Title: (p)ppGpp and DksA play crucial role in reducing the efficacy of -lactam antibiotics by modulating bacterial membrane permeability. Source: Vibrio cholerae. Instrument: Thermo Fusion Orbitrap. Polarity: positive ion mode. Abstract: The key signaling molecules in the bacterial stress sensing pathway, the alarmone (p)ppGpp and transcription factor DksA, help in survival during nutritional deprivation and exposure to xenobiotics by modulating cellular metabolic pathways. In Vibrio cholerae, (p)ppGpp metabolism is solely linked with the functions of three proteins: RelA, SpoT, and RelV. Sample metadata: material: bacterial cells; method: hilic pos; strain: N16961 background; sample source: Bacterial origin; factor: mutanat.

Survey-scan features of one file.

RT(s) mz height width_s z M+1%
290 316.0888 2.4e4 21 - -
290 590.1766 2.4e4 18 - -
290 286.0782 1.7e4 21 - -
290 314.0732 1.4e4 20 - -
290 287.1063 9.9e3 16 - -
290 872.2642 8.9e3 14 - -
290 281.0997 8.9e3 18 - -
290 337.0658 7.5e3 18 - -
290 380.1816 6.2e3 9 - -
290 198.0622 5.9e3 12 - -
292 300.0939 6.6e4 21 1 13
292 323.0521 5.3e4 21 - -
292 288.0938 3.0e4 21 - -
292 298.0781 2.3e4 20 - -
292 739.0348 2.2e4 21 - -
292 156.0516 1.9e4 21 - -
292 135.0302 1.9e4 20 - -
292 282.8308 1.6e4 11 - -
292 338.0499 1.6e4 20 - -
292 285.3761 1.6e4 12 - -
292 313.0893 1.5e4 20 - -
292 374.2285 1.1e4 9 - -
292 283.8177 8.1e3 14 - -
292 276.1555 6.5e3 7 - -
292 552.1797 5.9e3 11 - -
292 947.1990 5.3e3 12 - -
293 282.0834 7.2e4 20 1 14
293 283.0912 5.9e4 18 - -
293 360.2130 3.8e4 12 1 19
293 184.0465 2.9e4 21 - -
293 268.1042 2.8e4 7 - -
293 334.1611 2.3e4 18 - -
293 663.1052 2.1e4 21 - -
293 380.1315 1.6e4 12 - -
293 182.1176 1.4e4 23 - -
293 258.1701 1.2e4 36 - -
293 116.0529 1.1e4 105 - -
293 151.0489 1.0e4 16 - -
293 284.0555 9.8e3 12 - -
293 304.2999 9.0e3 68 - -
293 270.0832 8.3e3 16 - -
293 245.0882 8.0e3 16 - -
293 314.1096 7.4e3 14 - -
293 603.1312 7.2e3 14 - -
293 328.1364 6.1e3 16 - -
293 103.0615 5.8e3 16 - -
295 153.0538 4.5e4 21 - -
295 850.2824 2.4e4 16 1 43
295 821.1137 8.3e3 12 - -
295 113.0459 8.1e3 25 - -
295 334.0994 7.5e3 16 - -
295 110.0350 7.4e3 14 - -
295 304.0889 7.4e3 20 - -
295 926.1945 7.1e3 14 - -
295 329.0841 7.0e3 18 - -
295 202.1438 6.9e3 19 - -
295 780.0302 6.2e3 18 - -
295 330.1044 5.9e3 12 - -
297 153.0407 3.4e4 20 - -
297 962.1710 3.3e4 18 1 33
297 272.0991 3.2e4 21 - -
297 307.0843 3.1e4 25 - -
297 315.1047 2.7e4 21 - -
297 888.2383 2.5e4 18 1 34
297 299.1100 2.4e4 18 - -
297 565.1751 1.9e4 16 - -
297 566.1830 1.8e4 14 - -
297 598.1967 1.2e4 14 - -
297 343.1482 1.2e4 18 - -
297 615.4042 1.0e4 21 - -
297 738.5279 1.0e4 12 - -
297 665.1026 9.0e3 18 - -
297 332.0836 8.4e3 18 - -
297 168.0516 8.2e3 18 - -
297 302.1499 7.7e3 11 - -
297 289.1255 7.7e3 16 - -
297 706.0978 7.3e3 16 - -
297 583.1856 6.9e3 14 - -
297 386.1532 6.0e3 12 - -
297 948.1953 5.8e3 12 - -
297 611.1548 5.7e3 11 - -
297 571.1858 5.5e3 12 - -
299 627.1285 5.2e4 21 1 21
299 198.0873 5.1e4 11 - -
299 189.0870 2.7e4 7 - -
299 324.0593 2.7e4 21 - -
299 946.1969 1.6e4 18 - -
299 382.0670 1.2e4 25 - -
299 284.0430 9.5e3 12 3 72
299 321.0471 8.3e3 18 - -
299 300.1178 6.6e3 18 - -
299 641.1145 5.9e3 9 - -
299 688.4912 5.5e3 50 - -
300 184.1332 8.0e4 7 - -
300 753.0116 5.3e4 21 1 23
300 344.0369 2.9e4 27 - -
300 737.0377 2.8e4 21 - -
300 223.0938 2.2e4 9 - -
300 382.0107 2.0e4 27 - -
300 826.9443 1.6e4 21 - -
300 812.9677 1.5e4 21 - -
300 175.0900 1.5e4 7 - -
300 756.0123 1.3e4 20 - -
300 810.9701 1.2e4 21 - -
300 282.0673 1.0e4 19 - -
300 902.8739 8.8e3 20 - -
300 454.2930 8.4e3 37 - -
300 302.3055 7.1e3 39 - -
300 721.0640 6.1e3 16 - -
302 479.1873 6.6e4 9 1 21
302 433.9434 6.2e4 28 1 13
302 517.1432 5.5e4 9 1 23
302 545.8499 3.1e4 12 - -
302 203.1390 3.0e4 9 - -
302 274.2740 2.9e4 30 - -
302 363.1874 1.6e4 11 - -
302 453.9461 1.3e4 18 - -
302 531.8734 1.2e4 14 - -
302 830.9389 1.1e4 21 - -
302 419.9668 1.1e4 12 - -
302 886.9003 8.7e3 20 - -
302 102.0663 7.7e3 23 - -
302 399.9828 7.6e3 11 - -
302 509.8733 7.0e3 32 - -
302 159.0278 5.6e3 16 - -
302 431.9553 5.6e3 7 - -
304 543.8527 3.1e4 11 - -
304 243.1829 2.9e4 9 - -
304 529.8760 2.7e4 11 - -
304 242.2842 2.4e4 66 - -
304 527.8787 2.2e4 12 - -
304 417.9694 2.0e4 18 - -
304 619.7825 1.8e4 11 - -
304 469.9201 1.8e4 18 - -
304 603.8086 1.6e4 7 - -
304 547.8473 1.3e4 14 - -
304 679.7386 1.1e4 7 - -
304 621.7800 1.0e4 14 - -
304 455.9432 1.0e4 20 - -
304 507.8761 9.8e3 12 - -
304 617.7856 8.7e3 14 - -
304 480.3087 5.8e3 23 - -
304 289.2374 5.6e3 41 - -
306 166.1227 6.0e4 5 - -
306 340.7459 4.7e4 7 - -
306 333.9857 2.7e4 11 - -
306 749.5157 2.7e4 7 - -
306 314.2075 2.1e4 9 - -
306 407.9183 1.9e4 9 - -
306 471.9173 1.6e4 18 - -
306 246.1449 1.3e4 16 - -
306 693.7150 1.2e4 11 - -
306 86.0602 1.2e4 9 - -
306 605.8059 1.0e4 7 - -
306 695.7125 9.9e3 11 - -
306 483.8483 9.1e3 7 - -
306 290.2690 8.5e3 145 - -
306 146.1176 8.3e3 16 - -
306 104.0707 7.8e3 9 - -
306 467.8741 7.5e3 7 - -
306 330.2025 6.9e3 27 - -
306 112.0758 5.7e3 12 - -
306 102.0340 5.6e3 41 - -
308 167.0815 2.7e4 7 - -
308 472.5767 1.4e4 13 - -
308 409.9157 1.3e4 11 - -
308 122.0965 1.2e4 11 - -
308 409.2717 5.7e3 18 - -
309 115.0867 8.3e4 9 - -
309 100.1122 2.4e4 9 - -
309 396.6466 2.2e4 13 - -
309 205.1183 1.8e4 13 - -
309 456.6025 7.2e3 43 - -
309 347.7358 6.8e3 46 - -
309 254.9305 6.5e3 11 - -
311 167.1179 3.7e4 9 - -
311 234.1781 3.4e4 355 - -
311 238.1726 1.8e4 7 - -
311 283.2246 7.5e3 142 - -
311 70.0653 6.7e3 16 - -
311 448.2544 6.2e3 18 - -
311 537.1658 5.6e3 57 - -
313 159.1128 2.9e4 9 - -
313 300.1918 2.0e4 11 - -
313 134.1176 1.1e4 9 - -
313 251.2047 8.8e3 145 - -
313 166.1074 8.6e3 11 - -
313 222.9406 8.0e3 7 - -
313 130.0863 5.8e3 18 - -
313 123.0917 5.5e3 60 - -
315 176.1394 6.2e4 11 - -
315 472.3495 4.4e4 11 1 26
315 144.1020 3.1e4 14 - -
315 173.0210 2.7e4 9 - -
315 382.9254 2.4e4 7 - -
315 141.1023 1.5e4 7 - -
315 298.1165 1.0e4 9 - -
315 512.8195 7.5e3 7 - -
316 396.9021 7.9e4 9 - -
316 241.2037 7.7e4 7 2 27
316 269.0397 7.2e4 9 - -
316 569.0203 5.3e4 7 - -
316 380.9282 5.2e4 9 - -
316 156.0422 4.9e4 13 - -
316 470.8347 4.7e4 9 - -
316 398.8996 4.1e4 9 - -
316 472.8321 3.9e4 9 - -
316 260.1605 3.6e4 13 - -
316 454.8607 3.2e4 9 - -
316 98.9843 2.8e4 7 - -
316 546.7645 2.8e4 9 - -
316 396.1089 2.8e4 7 - -
316 456.8581 2.5e4 11 - -
316 530.7907 2.1e4 9 - -
316 544.7674 1.9e4 9 - -
316 528.7934 1.9e4 11 - -
316 604.7231 1.8e4 7 - -
316 620.6973 1.6e4 7 - -
316 678.6558 1.4e4 9 - -
316 548.7620 1.4e4 7 - -
316 532.7880 1.2e4 7 - -
316 474.8296 1.1e4 7 - -
316 622.6947 9.9e3 9 - -
316 602.7258 9.4e3 7 - -
316 696.6268 9.3e3 7 - -
316 152.0706 9.2e3 7 - -
316 606.7204 8.5e3 9 - -
316 458.8556 8.5e3 7 - -
316 680.6528 8.3e3 7 - -
316 588.7492 7.4e3 7 - -
316 146.0271 6.9e3 9 - -
316 140.0683 6.2e3 9 - -
316 358.9373 6.2e3 7 - -
318 186.1601 7.6e4 7 - -
318 104.0530 4.3e4 13 - -
318 113.1074 2.9e4 206 - -
318 233.1496 2.7e4 7 - -
318 225.9701 2.3e4 13 - -
318 299.9027 1.5e4 14 - -
318 120.0479 1.4e4 14 - -
318 118.0322 8.9e3 11 - -
318 209.9962 8.8e3 11 - -
318 115.0754 7.9e3 147 - -
318 752.5883 7.3e3 7 - -
318 313.1143 6.5e3 11 - -
318 172.1696 6.0e3 9 - -
318 317.1820 5.8e3 30 - -
320 117.1387 1.8e4 135 - -
320 542.5142 1.6e4 34 - -
320 219.1339 1.2e4 14 - -
320 283.9288 1.0e4 14 - -
320 191.8871 7.5e3 45 - -
320 301.9002 7.2e3 9 - -
320 271.8059 6.2e3 43 - -
320 357.8610 5.9e3 11 - -
320 188.1281 5.9e3 16 - -
320 141.1135 5.8e3 9 - -
320 368.2416 5.5e3 11 - -
320 329.1725 5.4e3 44 - -
322 181.0972 7.7e4 11 1 11
322 152.1070 1.2e4 5 - -
322 674.3717 1.2e4 7 - -
322 287.7799 1.2e4 48 - -
322 363.7098 9.6e3 46 - -
322 230.0958 9.1e3 9 - -
322 692.3768 8.8e3 16 - -
322 289.7772 8.5e3 34 - -
322 224.7931 8.0e3 25 - -
322 474.5741 7.4e3 32 - -
322 306.8341 7.0e3 7 - -
322 622.4390 6.9e3 12 - -
322 437.6424 6.9e3 29 - -
322 632.4212 6.4e3 16 - -
322 302.7456 6.4e3 30 - -
322 450.6108 6.3e3 14 - -
322 495.6009 6.1e3 27 - -
322 636.4158 6.1e3 25 - -
322 282.2793 5.4e3 37 - -
322 212.1758 5.2e3 21 - -
324 346.1973 6.2e4 9 - -
324 162.0761 5.8e4 14 - -
324 336.6907 5.3e4 36 - -
324 186.8283 2.9e4 52 - -
324 470.5791 2.8e4 37 - -
324 410.6233 2.7e4 34 - -
324 322.7140 2.1e4 23 - -
324 486.5532 2.1e4 32 - -
324 134.0813 1.7e4 11 - -
324 392.6519 1.6e4 20 - -
324 384.1532 1.3e4 18 - -
324 454.6051 1.1e4 48 - -
324 620.4415 1.0e4 23 - -
324 361.7124 9.0e3 46 - -
324 602.4706 7.6e3 29 - -
324 604.4678 6.6e3 27 - -
324 490.5480 6.0e3 16 - -
324 376.6781 5.8e3 27 - -
324 260.1857 5.4e3 7 - -
325 688.1564 4.8e4 7 - -
325 260.7609 4.8e4 50 - -
325 320.7167 3.8e4 48 - -
325 208.1444 3.4e4 9 - -
325 246.7840 2.5e4 48 - -
325 468.5818 2.4e4 36 - -
325 412.6206 2.2e4 48 - -
325 264.7554 2.2e4 48 - -
325 292.8863 1.9e4 9 - -
325 544.5117 1.7e4 34 - -
325 254.9304 1.3e4 7 - -
325 452.6076 1.3e4 21 - -
325 213.8473 1.2e4 36 - -
325 380.6726 1.2e4 23 - -
325 417.2345 1.1e4 23 - -
325 276.9124 1.0e4 7 - -
325 175.1078 9.0e3 12 - -
325 366.8190 8.6e3 7 - -
325 222.7960 8.5e3 18 - -
325 345.7385 7.2e3 30 - -
325 266.7531 6.6e3 27 - -
325 446.5911 6.0e3 18 - -
325 134.0635 5.6e3 50 - -
325 244.7923 5.5e3 11 - -
327 262.7580 4.9e4 50 - -
327 246.0972 3.8e4 7 1 15
327 318.7196 2.2e4 48 - -
327 269.1608 2.2e4 14 - -
327 484.5559 2.0e4 46 - -
327 189.1234 1.9e4 11 - -
327 408.6261 1.4e4 36 - -
327 340.6855 1.3e4 37 - -
327 560.4858 1.3e4 37 - -
327 414.6180 1.0e4 46 - -
327 406.1112 9.9e3 12 - -
327 526.5403 8.6e3 20 - -
327 530.5350 7.5e3 43 - -
327 371.8375 7.4e3 11 - -
327 178.1226 7.3e3 73 - -
327 324.7114 7.2e3 32 - -
327 374.2287 7.1e3 12 - -
327 333.1769 6.6e3 28 - -
327 374.6557 6.5e3 12 - -
327 696.3713 6.3e3 14 - -
327 600.4729 6.3e3 29 - -
327 273.1100 6.2e3 11 - -
327 722.5093 6.1e3 27 - -
327 373.8350 6.1e3 12 - -
327 365.7071 5.3e3 11 - -
329 277.0619 5.0e4 7 - -
329 284.0531 4.1e4 7 - -
329 199.1805 3.6e4 297 1 18
329 334.6934 3.3e4 50 - -
329 338.6880 3.3e4 48 - -
329 138.0550 3.1e4 11 - -
329 394.6492 3.1e4 36 - -
329 244.7869 2.5e4 50 - -
329 479.1873 2.2e4 9 - -
329 315.0177 2.1e4 7 - -
329 88.0395 1.4e4 14 - -
329 223.9722 1.4e4 12 - -
329 246.1449 1.4e4 14 - -
329 488.5506 1.4e4 34 - -
329 618.4443 1.3e4 18 - -
329 378.6752 1.3e4 36 - -
329 118.1227 1.2e4 36 - -
329 347.1926 1.2e4 9 - -
329 546.5092 1.2e4 25 - -
329 398.6440 1.2e4 23 - -
329 297.9048 1.1e4 12 - -
329 562.4831 1.0e4 32 - -
329 466.5845 1.0e4 34 - -
329 528.5377 1.0e4 45 - -
329 482.5586 1.0e4 43 - -
329 304.7427 9.2e3 34 - -
329 634.4184 9.1e3 43 - -
329 281.9309 8.1e3 9 - -
329 199.2056 6.7e3 75 - -
329 355.8634 6.1e3 9 - -
329 548.5065 5.8e3 32 - -
329 676.4031 5.7e3 12 - -
331 148.0969 5.4e4 9 - -
331 185.1649 5.0e4 7 - -
331 155.0815 4.3e4 11 - -
331 193.9980 3.3e4 11 - -
331 286.1762 2.1e4 16 - -
331 188.8252 2.0e4 34 - -
331 262.9719 1.9e4 7 - -
331 106.0500 1.3e4 14 - -
331 154.0050 1.1e4 50 - -
331 558.4885 9.6e3 48 - -
331 169.0374 9.1e3 133 - -
331 326.2075 9.0e3 12 - -
331 448.5884 7.1e3 14 - -
331 306.7400 7.0e3 34 - -
332 206.0482 5.5e4 7 - -
332 198.0873 3.3e4 7 - -
332 96.9219 2.2e4 57 - -
332 178.0241 1.3e4 7 - -
332 248.7814 1.1e4 46 - -
332 605.8146 8.1e3 9 - -
332 184.1808 6.7e3 44 - -
